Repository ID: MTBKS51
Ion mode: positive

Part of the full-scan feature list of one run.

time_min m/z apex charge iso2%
4.88 647.123 2.2e3 1 10
4.88 207.053 1.8e3 - -
4.88 207.416 6.2e2 - -
4.88 207.486 5.2e2 - -
4.88 225.081 4.1e2 - -
4.88 1074.149 4.1e2 - -
4.88 175.043 3.5e2 1 -
4.88 679.145 2.9e2 1 -
4.88 517.136 2.7e2 1 -
4.88 987.199 2.1e2 1 22
4.89 325.061 2.9e2 1 -
4.91 436.183 4.6e2 1 -
4.91 239.096 2.7e2 - -
4.91 441.142 2.5e2 1 -
4.91 469.184 2.2e2 1 -
4.96 735.083 8.5e2 1 26
4.96 358.116 6.8e2 1 -
4.96 340.085 4.6e2 - -
4.96 734.076 4.4e2 - -
4.96 705.125 3.4e2 1 -
4.96 395.010 2.8e2 - -
4.96 436.029 2.3e2 1 14
4.96 1075.154 2.1e2 - -
4.96 698.191 2.0e2 1 -
4.96 207.060 1.4e3 - -
4.96 435.027 3.9e2 - -
5.01 178.040 3.4e2 1 -
5.01 114.040 2.7e2 1 -
5.42 575.174 1.8e3 1 10
5.42 1202.384 3.0e2 1 -
5.42 592.180 2.4e2 1 16
5.73 592.177 2.0e2 - -
5.74 369.119 1.1e3 1 -
7.14 158.966 3.1e2 1 -
8.96 387.183 1.0e3 1 6
8.96 418.227 2.8e2 1 7
14.87 270.283 2.2e2 - -
14.93 282.282 6.4e2 1 -
15.05 621.269 2.8e3 - -
15.05 620.262 1.1e3 - -
15.08 622.274 1.2e3 1 -
15.08 438.402 2.0e2 - -
15.10 480.455 4.1e2 - -
15.10 478.440 3.0e2 - -
15.10 454.436 2.8e2 - -
15.15 182.972 2.2e2 - -
15.16 490.440 2.5e2 - -
15.17 112.019 5.6e2 - -
15.17 492.456 3.8e2 - -
15.20 182.969 2.0e2 1 -
15.23 100.512 3.4e2 - -
15.23 139.993 3.3e2 - -
15.24 111.019 9.4e2 - -
15.24 468.454 3.7e2 - -
15.28 466.438 3.2e2 - -
15.29 481.455 2.2e2 - -
15.30 371.106 3.2e2 1 24
15.31 506.472 4.8e2 - -
15.32 593.277 6.2e2 1 -
15.36 111.526 2.1e2 - -
15.37 494.472 5.1e2 - -
15.37 184.991 3.1e2 - -
15.40 454.435 2.6e2 - -
15.40 614.529 2.5e2 - -
15.41 622.623 2.1e2 - -
15.42 504.454 3.0e2 - -
15.42 524.521 4.6e2 - -
15.44 511.505 2.3e2 - -
15.45 590.564 3.0e2 - -
15.46 568.579 2.1e2 - -
15.47 518.471 3.5e2 1 -
15.47 544.485 2.7e2 - -
15.47 484.488 2.7e2 - -
15.47 482.467 4.5e2 - -
15.48 470.471 2.3e2 - -
15.50 528.437 2.3e2 - -
15.51 496.486 5.3e2 - -
15.51 468.452 3.3e2 - -
15.51 570.487 2.7e2 - -
15.51 495.474 2.4e2 - -
15.52 508.487 5.8e2 - -
15.52 570.481 2.2e2 - -
15.54 600.542 2.5e2 - -
15.56 484.486 2.9e2 - -
15.56 530.470 2.6e2 - -
15.56 565.550 2.3e2 - -
15.57 522.503 6.2e2 - -
15.57 630.594 2.1e2 - -
15.58 646.623 2.0e2 - -
15.60 512.517 3.7e2 - -
15.60 516.455 2.3e2 - -
15.63 600.546 2.3e2 1 -
15.63 591.561 2.2e2 - -
15.67 584.514 2.2e2 - -
15.68 636.637 2.4e2 - -
15.69 510.502 5.5e2 - -
15.72 560.518 4.3e2 - -
15.72 648.636 2.3e2 - -
15.74 531.457 2.0e2 - -
15.75 532.485 4.0e2 - -
15.75 534.502 5.7e2 - -
15.75 576.548 5.5e2 - -
15.75 520.486 5.2e2 1 -
15.75 498.502 3.2e2 - -
15.75 570.487 3.0e2 - -
15.75 567.561 2.1e2 - -
15.76 536.517 6.7e2 1 -
15.76 550.533 6.6e2 1 -
15.76 574.531 4.3e2 - -
15.76 526.532 3.9e2 - -
15.76 572.510 3.4e2 - -
15.76 591.558 2.8e2 - -
15.76 495.470 2.4e2 - -
15.76 464.424 2.4e2 - -
15.76 932.624 2.4e2 1 -
15.76 497.487 2.2e2 - -
15.76 584.514 2.1e2 - -
15.76 610.624 2.1e2 - -
15.77 564.548 6.5e2 - -
15.77 562.532 6.0e2 - -
15.77 524.517 5.9e2 - -
15.77 561.517 2.7e2 - -
15.77 440.368 2.1e2 - -
15.78 548.517 5.9e2 - -
15.78 509.485 2.9e2 - -
15.78 596.605 2.5e2 - -
15.78 452.417 2.3e2 - -
15.79 535.503 2.9e2 - -
15.79 511.504 2.5e2 - -
15.79 598.537 2.1e2 - -
15.79 438.401 2.1e2 - -
15.80 395.224 3.0e2 - -
15.80 533.488 2.4e2 - -
15.80 542.460 2.2e2 - -
15.80 660.639 2.0e2 1 -
15.80 538.532 6.1e2 - -
15.80 546.501 4.3e2 - -
15.81 588.548 3.9e2 - -
15.81 582.591 2.4e2 - -
15.81 642.577 2.2e2 1 -
15.81 505.456 2.0e2 - -
15.82 558.503 2.8e2 - -
15.84 549.516 3.2e2 - -
15.84 525.518 2.9e2 - -
15.84 567.563 2.7e2 - -
15.84 466.434 2.6e2 - -
15.84 575.534 2.5e2 - -
15.84 507.469 2.5e2 - -
15.84 589.550 2.2e2 - -
15.85 523.503 3.2e2 - -
15.85 600.543 3.0e2 - -
15.85 614.557 2.6e2 - -
15.85 533.481 2.5e2 - -
15.85 593.575 2.2e2 - -
15.86 476.422 2.0e2 - -
15.86 552.547 5.9e2 1 -
15.86 563.533 3.2e2 - -
15.86 539.537 3.0e2 - -
15.86 468.452 2.9e2 - -
15.86 610.622 2.5e2 - -
15.86 493.454 2.2e2 - -
15.87 566.564 5.6e2 - -
15.88 608.607 3.4e2 - -
15.89 582.591 2.8e2 - -
15.91 572.509 3.0e2 - -
15.91 542.459 2.0e2 - -
15.92 547.502 2.5e2 - -
15.92 519.468 2.2e2 - -
15.92 584.513 2.2e2 - -
15.93 554.562 4.3e2 - -
15.93 622.621 3.1e2 - -
15.93 577.549 3.0e2 - -
15.93 648.639 2.5e2 - -
15.94 540.547 4.3e2 - -
15.94 565.549 3.2e2 - -
15.94 586.529 3.1e2 - -
15.94 570.479 2.9e2 - -
15.94 589.547 2.3e2 - -
15.94 598.529 2.0e2 - -
15.95 553.548 2.6e2 - -
15.95 596.607 2.6e2 - -
15.95 511.503 2.5e2 - -
15.95 624.637 2.4e2 - -
15.96 590.563 4.9e2 - -
15.97 644.607 2.3e2 - -
15.97 602.562 3.6e2 - -
15.97 284.299 3.0e2 1 -
15.97 572.516 2.6e2 - -
15.98 616.576 3.4e2 - -
15.99 533.486 2.3e2 - -
15.99 648.631 2.3e2 - -
15.99 642.579 2.2e2 - -
16.00 607.593 2.1e2 - -
16.02 558.501 2.6e2 - -
16.02 479.437 2.1e2 - -
16.02 482.465 3.4e2 - -
16.03 310.312 7.0e2 1 -
16.03 568.577 3.9e2 1 -
16.03 630.592 2.6e2 - -
16.03 591.563 2.5e2 - -
16.04 575.533 2.1e2 - -
16.04 598.527 2.0e2 - -
16.05 578.564 5.8e2 - -
16.05 556.468 2.0e2 - -
16.06 634.627 2.9e2 - -
16.06 648.637 2.6e2 - -
16.06 662.651 2.2e2 - -
16.06 612.545 2.1e2 - -
16.07 567.565 2.6e2 - -
16.07 581.579 2.3e2 - -
16.07 660.638 2.2e2 - -
16.09 636.635 2.8e2 - -
16.10 579.565 3.1e2 - -
16.10 586.531 2.9e2 - -
16.10 572.511 2.8e2 - -
16.10 656.586 2.1e2 - -
16.11 528.429 2.7e2 - -
16.11 685.528 2.2e2 1 -
16.12 634.623 2.9e2 1 -
16.12 561.513 2.3e2 - -
16.13 614.534 3.6e2 - -
16.13 581.572 2.4e2 - -
16.13 595.592 2.1e2 - -
16.13 529.436 2.1e2 - -
16.13 607.594 2.1e2 - -
16.13 489.406 2.1e2 - -
16.13 638.651 2.0e2 1 -
16.13 542.456 2.0e2 - -
16.15 523.498 2.8e2 - -
16.16 664.661 2.0e2 1 -
16.17 593.580 2.6e2 - -
16.18 628.571 2.5e2 - -
16.19 336.328 2.5e2 1 -
16.19 600.548 2.8e2 - -
16.19 650.650 2.4e2 - -
16.19 612.553 2.2e2 - -
16.20 600.536 2.7e2 - -
16.20 452.416 2.2e2 - -
16.21 482.470 2.5e2 - -
16.21 581.584 2.2e2 - -
16.22 539.533 2.4e2 - -
16.23 636.634 2.6e2 1 -
16.23 545.475 2.1e2 - -
16.24 632.609 3.0e2 - -
16.24 468.428 2.6e2 - -
16.24 646.623 2.5e2 - -
16.24 605.579 2.4e2 - -
16.24 589.544 2.1e2 - -
16.25 628.197 5.8e2 1 46
16.29 556.464 2.1e2 - -
16.30 581.581 2.5e2 - -
16.30 606.284 1.6e3 - -
16.31 608.292 6.5e3 - -
16.31 609.304 1.5e3 1 -
16.31 639.284 6.2e2 1 20
16.31 608.000 4.7e2 - -
16.31 607.881 4.0e2 - -
16.31 629.276 3.4e2 1 -
16.31 623.288 3.0e2 1 -
16.31 622.280 2.1e2 - -
16.31 671.270 2.1e2 1 -
16.31 673.288 2.0e2 1 -
16.32 607.257 8.3e3 - -
16.32 1213.574 3.8e3 1 29
16.32 655.277 7.0e2 1 21
16.32 1212.557 4.9e2 - -
16.35 644.603 2.2e2 - -
16.37 636.639 2.3e2 - -
16.37 926.589 2.2e2 1 -
16.38 440.368 2.8e2 - -
16.38 632.601 2.7e2 - -
16.38 596.606 2.4e2 - -
16.39 454.403 2.8e2 - -
16.40 496.479 3.0e2 - -
16.40 547.492 2.4e2 - -
16.40 586.525 2.4e2 - -
16.40 575.519 2.3e2 - -
16.40 610.622 2.1e2 - -
16.41 563.527 2.6e2 - -
16.41 509.478 2.1e2 - -
16.41 642.587 2.1e2 - -
16.41 603.558 2.1e2 - -
16.41 832.633 2.7e2 1 28
16.42 650.651 2.2e2 - -
16.43 591.557 2.2e2 - -
16.43 521.481 2.1e2 - -
16.43 595.587 2.0e2 - -
16.44 788.608 3.6e2 1 -
16.46 454.405 2.4e2 - -
16.48 744.581 4.8e2 1 28
16.49 556.469 2.1e2 - -
16.50 572.486 3.2e2 - -
16.51 700.562 5.2e2 1 -
16.51 447.330 4.0e2 - -
16.52 650.652 2.0e2 - -
16.52 670.592 2.3e2 - -
16.54 656.539 5.6e2 1 -
16.54 440.366 2.6e2 - -
16.54 670.596 2.0e2 - -
16.55 101.073 4.4e2 - -
16.55 613.187 2.3e2 - -
16.56 610.185 1.2e3 1 46
16.56 620.602 3.3e2 - -
16.56 391.298 2.2e2 - -
16.57 613.513 2.6e2 - -
16.57 628.561 2.3e2 - -
16.57 607.591 2.2e2 - -
16.57 668.203 1.0e3 - -
16.57 667.199 9.7e2 - -
16.57 669.201 8.2e2 - -
16.57 700.198 2.7e2 1 63
16.58 670.203 5.9e2 1 -
16.58 568.482 4.4e2 1 -
16.59 579.554 2.5e2 - -
16.59 558.499 2.1e2 - -
16.60 524.486 6.0e2 - -
16.60 518.471 2.3e2 - -
16.61 573.474 2.8e2 - -
16.62 529.426 2.5e2 - -
16.62 481.440 2.0e2 - -
16.62 480.440 3.7e2 - -
16.62 440.373 2.6e2 - -
16.62 485.389 2.5e2 - -
16.62 441.365 2.1e2 - -
16.64 648.637 2.6e2 - -
16.64 642.587 2.0e2 - -
16.65 540.549 2.3e2 - -
16.66 391.280 2.2e3 - -
16.66 392.291 8.1e2 - -
16.66 149.027 5.8e2 1 -
16.66 413.270 5.6e2 - -
16.66 279.164 3.4e2 1 -
16.66 803.548 3.0e2 1 -
16.66 563.526 2.3e2 - -
16.67 523.498 2.2e2 - -
16.68 371.318 3.6e2 1 -
16.68 393.306 3.3e2 - -
16.69 586.518 2.6e2 - -
16.69 525.514 2.2e2 - -
16.70 600.532 2.6e2 - -
16.70 565.548 2.2e2 - -
16.70 547.498 2.0e2 - -
16.71 549.511 2.4e2 - -
16.72 612.528 2.5e2 - -
16.72 628.568 2.1e2 - -
16.72 577.546 2.1e2 - -
16.73 482.444 3.1e2 - -
16.73 598.539 2.0e2 - -
16.76 607.589 2.2e2 - -
16.77 528.421 2.4e2 - -
16.77 579.562 2.4e2 - -
16.77 575.530 2.0e2 - -
16.77 556.466 2.0e2 - -
16.78 565.539 2.4e2 - -
16.79 468.425 2.8e2 - -
16.79 628.572 2.1e2 - -
16.79 662.648 2.2e2 - -
16.79 609.611 2.1e2 - -
16.79 615.521 2.0e2 - -
16.80 612.543 2.6e2 - -
16.80 573.483 2.2e2 - -
16.81 565.549 2.4e2 - -
16.82 440.365 2.4e2 - -
16.82 521.482 2.1e2 - -
16.82 598.528 2.0e2 - -
16.83 614.531 3.5e2 1 -
16.83 658.521 2.5e2 - -
16.83 567.563 2.2e2 - -
16.83 519.462 2.1e2 - -
16.84 570.479 2.7e2 - -
16.84 536.166 1.2e3 1 38
16.85 600.538 2.5e2 - -
16.86 610.626 2.2e2 - -
16.87 547.488 2.3e2 - -
16.88 551.524 2.5e2 - -
16.89 612.535 2.2e2 - -
16.90 586.525 2.7e2 - -
16.91 503.426 2.1e2 - -
16.91 556.466 2.1e2 - -
16.92 662.653 2.4e2 - -
16.94 790.538 2.2e2 - -
16.95 764.530 2.9e3 1 14
16.95 585.459 6.5e2 - -
16.95 778.546 4.5e2 1 -
16.95 698.450 2.7e2 - -
16.95 587.496 2.2e2 - -
16.95 720.417 2.1e2 - -
16.95 785.458 2.1e2 1 -
16.95 769.484 8.9e2 1 16
16.95 563.484 5.9e2 - -
16.95 738.477 4.4e2 1 15
16.95 572.488 3.4e2 - -
16.95 743.433 2.2e2 - -
16.95 481.442 2.0e2 - -
16.96 564.539 5.0e2 - -
16.98 702.213 2.9e2 1 43
16.99 556.470 2.1e2 - -
17.01 338.325 2.5e3 - -
17.01 339.346 1.3e3 - -
17.01 675.673 8.2e2 1 23
